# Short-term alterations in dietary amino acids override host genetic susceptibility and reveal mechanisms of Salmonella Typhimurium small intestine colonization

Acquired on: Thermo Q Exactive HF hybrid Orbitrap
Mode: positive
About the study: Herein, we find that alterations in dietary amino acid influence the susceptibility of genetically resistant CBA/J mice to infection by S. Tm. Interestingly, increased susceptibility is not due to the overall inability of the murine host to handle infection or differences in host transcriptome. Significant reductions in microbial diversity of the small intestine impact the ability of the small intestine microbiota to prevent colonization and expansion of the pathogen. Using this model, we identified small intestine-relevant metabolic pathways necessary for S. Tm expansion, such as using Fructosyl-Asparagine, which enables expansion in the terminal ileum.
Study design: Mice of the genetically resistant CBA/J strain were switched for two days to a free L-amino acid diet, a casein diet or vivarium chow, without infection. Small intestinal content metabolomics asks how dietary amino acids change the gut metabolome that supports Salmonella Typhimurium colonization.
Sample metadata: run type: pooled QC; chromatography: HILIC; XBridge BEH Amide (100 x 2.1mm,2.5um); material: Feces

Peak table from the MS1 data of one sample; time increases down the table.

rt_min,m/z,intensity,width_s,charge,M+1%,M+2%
10.74,325.1605,6.5e5,8,1,12,-
10.77,329.2182,1.9e6,9,1,15,-
10.77,357.2243,1.6e6,7,1,16,-
10.77,146.1652,8.9e5,10,-,-,-
10.77,258.6664,7.6e5,10,-,-,-
10.77,393.7203,3.7e5,10,2,39,-
10.77,623.8409,3.4e5,10,-,-,-
10.77,364.1725,2.9e5,10,-,-,-
10.79,689.2110,2.3e6,14,1,30,8
10.79,259.1584,2.1e6,7,2,22,-
10.79,381.2244,1.7e6,8,1,22,-
10.79,465.2745,1.6e6,7,2,48,-
10.79,85.0288,1.3e6,4,-,-,-
10.79,175.1191,9.9e5,15,-,-,-
10.79,278.1234,6.6e5,12,1,14,-
10.79,156.0769,6.6e5,22,-,-,-
10.79,200.6370,6.0e5,7,-,-,-
10.79,462.2385,5.0e5,6,2,43,-
10.79,385.1465,4.6e5,7,-,-,-
10.79,303.2027,4.3e5,7,-,-,-
10.79,517.3089,4.1e5,7,1,25,-
10.79,380.2029,2.9e5,10,-,-,-
10.81,522.2030,2.6e6,7,1,24,5
10.81,325.1128,2.5e6,8,1,13,-
10.81,667.2288,2.3e6,10,1,28,7
10.81,97.0286,1.3e6,8,-,-,-
10.81,76.1379,1.1e6,8,-,-,-
10.81,163.0601,9.9e5,7,-,-,-
10.81,400.2669,7.4e5,8,1,13,-
10.81,171.0605,7.3e5,8,-,-,-
10.81,504.1924,6.9e5,8,-,-,-
10.81,145.0496,6.8e5,7,-,-,-
10.81,282.1182,6.0e5,10,-,-,-
10.81,328.1390,5.9e5,10,1,16,-
10.81,280.1391,5.4e5,11,1,12,-
10.81,127.0390,5.4e5,8,-,-,-
10.81,342.1394,4.9e5,7,-,-,-
10.81,343.1236,4.6e5,7,-,-,-
10.81,649.2181,4.5e5,8,-,-,-
10.81,268.1027,4.2e5,8,-,-,-
